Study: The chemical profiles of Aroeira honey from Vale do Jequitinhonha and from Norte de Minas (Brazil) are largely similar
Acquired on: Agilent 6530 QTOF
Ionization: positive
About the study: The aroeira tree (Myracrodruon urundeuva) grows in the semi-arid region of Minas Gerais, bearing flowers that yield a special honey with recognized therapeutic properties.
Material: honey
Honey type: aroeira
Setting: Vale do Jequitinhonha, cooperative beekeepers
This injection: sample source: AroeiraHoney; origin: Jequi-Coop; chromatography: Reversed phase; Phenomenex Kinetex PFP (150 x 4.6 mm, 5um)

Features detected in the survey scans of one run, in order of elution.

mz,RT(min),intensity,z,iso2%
382.151,1.76,1.2e3,-,-
113.059,1.76,1.0e3,-,-
255.268,1.76,1.0e3,-,-
109.102,1.77,1.9e3,-,-
392.287,1.77,1.6e3,-,-
271.265,1.77,9.8e2,-,-
273.224,1.78,1.1e3,-,-
122.969,1.80,1.5e3,-,-
273.182,1.80,1.3e3,-,-
382.148,1.80,1.2e3,-,-
124.896,1.80,1.1e3,-,-
198.930,1.81,1.1e3,-,-
130.008,1.81,1.1e3,-,-
179.068,1.83,1.6e3,-,-
114.065,1.84,9.9e2,-,-
110.974,1.85,1.1e3,-,-
402.356,1.86,1.0e3,-,-
232.133,1.87,2.7e3,-,-
156.922,1.88,1.2e3,-,-
271.208,1.88,9.8e2,-,-
250.086,1.88,1.8e3,-,-
122.054,1.90,1.5e3,-,-
142.906,1.90,1.2e3,-,-
134.941,1.90,1.0e3,-,-
116.930,1.91,1.4e3,-,-
137.964,1.93,1.2e3,-,-
129.101,1.93,9.9e2,-,-
216.940,1.93,1.1e3,-,-
140.956,1.95,2.4e3,-,-
105.034,1.96,1.3e3,-,-
353.303,1.96,1.2e3,-,-
198.932,2.03,9.8e2,-,-
441.801,2.04,1.1e3,-,-
244.941,2.04,1.8e3,-,-
122.056,2.05,1.4e3,-,-
170.996,2.07,9.8e2,-,-
441.297,2.08,1.2e3,-,-
124.991,2.08,1.1e3,-,-
101.977,2.09,3.5e3,-,-
122.096,2.09,3.1e3,-,-
234.933,2.09,2.5e3,-,-
173.934,2.09,2.4e3,-,-
161.980,2.09,2.2e3,-,-
204.886,2.09,1.9e3,-,-
297.240,2.09,1.7e3,-,-
174.872,2.09,1.4e3,-,-
141.002,2.09,1.4e3,-,-
174.966,2.09,1.3e3,-,-
180.879,2.09,1.2e3,-,-
245.078,2.09,1.2e3,-,-
128.025,2.09,1.1e3,-,-
164.901,2.09,1.1e3,-,-
214.916,2.09,3.3e3,-,-
181.903,2.09,3.1e3,-,-
108.963,2.09,2.7e3,-,-
180.901,2.09,2.6e3,-,-
112.972,2.09,2.5e3,-,-
146.959,2.09,2.3e3,-,-
168.895,2.09,2.2e3,-,-
347.134,2.09,2.1e3,1,-
143.056,2.09,1.9e3,-,-
143.970,2.09,1.8e3,-,-
429.242,2.09,1.7e3,-,-
200.936,2.09,1.7e3,-,-
363.112,2.09,1.6e3,-,-
145.014,2.09,1.4e3,-,-
110.958,2.09,1.3e3,-,-
167.894,2.09,1.2e3,-,-
102.012,2.09,1.1e3,-,-
162.904,2.09,1.1e3,-,-
156.961,2.09,1.0e3,-,-
118.993,2.09,1.0e3,-,-
135.080,2.09,9.9e2,-,-
129.004,2.09,9.8e2,-,-
172.873,2.10,3.7e3,-,-
393.297,2.10,3.0e3,-,-
179.903,2.10,2.4e3,-,-
100.956,2.10,2.4e3,-,-
116.995,2.10,1.7e3,-,-
166.894,2.10,1.5e3,-,-
249.045,2.10,1.4e3,-,-
113.059,2.10,1.2e3,-,-
129.020,2.10,1.1e3,-,-
255.267,2.10,1.0e3,-,-
231.034,2.10,1.0e3,-,-
110.975,2.11,2.2e3,-,-
154.907,2.11,2.2e3,-,-
329.172,2.11,1.6e3,-,-
924.014,2.11,1.6e3,-,-
315.156,2.11,1.4e3,-,-
123.118,2.11,1.3e3,-,-
204.905,2.11,1.2e3,-,-
133.064,2.11,1.2e3,-,-
192.937,2.11,1.2e3,-,-
186.040,2.11,1.1e3,-,-
151.029,2.11,1.0e3,-,-
166.959,2.12,3.7e3,-,-
250.085,2.12,1.3e3,-,-
353.301,2.12,1.2e3,-,-
104.009,2.13,1.9e3,-,-
179.070,2.13,1.8e3,-,-
134.942,2.13,1.2e3,-,-
331.319,2.13,1.1e3,-,-
102.128,2.13,1.0e3,-,-
121.028,2.14,3.9e3,-,-
161.061,2.14,2.3e3,-,-
109.101,2.14,1.7e3,-,-
112.956,2.14,1.3e3,-,-
122.949,2.15,1.5e3,-,-
216.941,2.15,1.1e3,-,-
943.995,2.15,1.0e3,-,-
127.039,2.15,1.6e3,-,-
273.184,2.15,1.6e3,-,-
203.054,2.16,2.1e3,-,-
123.115,2.16,1.0e3,-,-
285.219,2.16,9.9e2,-,-
138.963,2.17,3.1e3,-,-
419.318,2.17,1.3e3,-,-
371.317,2.17,1.1e3,-,-
157.008,2.17,1.0e3,-,-
381.145,2.18,2.7e3,-,-
203.051,2.18,2.2e3,-,-
118.086,2.18,1.9e3,-,-
244.943,2.18,1.5e3,-,-
234.149,2.18,1.2e3,-,-
274.143,2.18,1.0e3,-,-
106.972,2.19,1.4e3,-,-
175.919,2.19,9.9e2,-,-
130.007,2.21,1.5e3,-,-
565.348,2.21,1.2e3,-,-
431.241,2.22,2.2e3,-,-
345.148,2.22,1.1e3,-,-
264.844,2.24,4.3e3,-,-
266.843,2.24,2.9e3,-,-
190.911,2.24,2.0e3,-,-
276.872,2.24,1.5e3,-,-
320.866,2.24,1.4e3,-,-
116.891,2.24,1.3e3,-,-
212.852,2.25,3.0e3,-,-
336.845,2.25,2.8e3,-,-
124.923,2.25,2.6e3,-,-
369.278,2.25,1.4e3,-,-
270.789,2.25,1.1e3,-,-
196.879,2.25,9.8e2,-,-
409.272,2.26,4.0e3,1,-
579.363,2.26,1.0e3,-,-
410.271,2.26,1.0e3,-,-
400.167,2.27,1.1e3,-,-
485.302,2.27,1.0e3,-,-
202.068,2.28,2.2e3,-,-
164.091,2.29,2.9e3,-,-
246.096,2.29,1.8e3,-,-
175.119,2.29,1.3e3,-,-
156.077,2.30,3.0e3,-,-
256.130,2.31,2.5e3,-,-
114.055,2.31,1.9e3,-,-
288.111,2.31,1.7e3,-,-
356.085,2.31,1.3e3,-,-
340.113,2.31,1.3e3,-,-
132.066,2.31,1.0e3,-,-
158.083,2.31,1.0e3,-,-
118.920,2.31,3.0e3,-,-
312.129,2.31,3.0e3,-,-
131.930,2.31,2.7e3,-,-
138.965,2.31,2.2e3,-,-
236.112,2.31,2.2e3,-,-
140.957,2.31,1.7e3,-,-
266.124,2.31,1.7e3,-,-
190.099,2.31,1.7e3,-,-
294.120,2.31,1.6e3,-,-
337.173,2.31,1.5e3,-,-
150.025,2.31,1.3e3,-,-
386.167,2.31,1.2e3,-,-
414.270,2.31,1.2e3,-,-
168.076,2.31,1.1e3,-,-
277.105,2.31,1.0e3,-,-
136.931,2.32,4.0e3,-,-
276.108,2.32,1.1e3,-,-
140.071,2.32,1.0e3,-,-
308.133,2.33,3.9e3,-,-
391.285,2.33,1.8e3,-,-
100.933,2.33,1.7e3,-,-
128.951,2.34,2.5e3,-,-
122.059,2.34,1.6e3,-,-
152.903,2.34,1.4e3,-,-
166.959,2.34,1.4e3,-,-
100.956,2.34,1.2e3,-,-
152.981,2.34,1.0e3,-,-
118.087,2.35,2.6e3,-,-
230.100,2.35,1.3e3,-,-
213.087,2.35,1.3e3,-,-
279.158,2.35,1.3e3,-,-
133.927,2.35,1.1e3,-,-
122.097,2.36,3.9e3,-,-
247.130,2.36,3.7e3,-,-
122.967,2.36,2.1e3,-,-
125.928,2.36,1.8e3,-,-
109.943,2.36,1.7e3,-,-
393.297,2.36,1.5e3,-,-
225.035,2.36,1.2e3,-,-
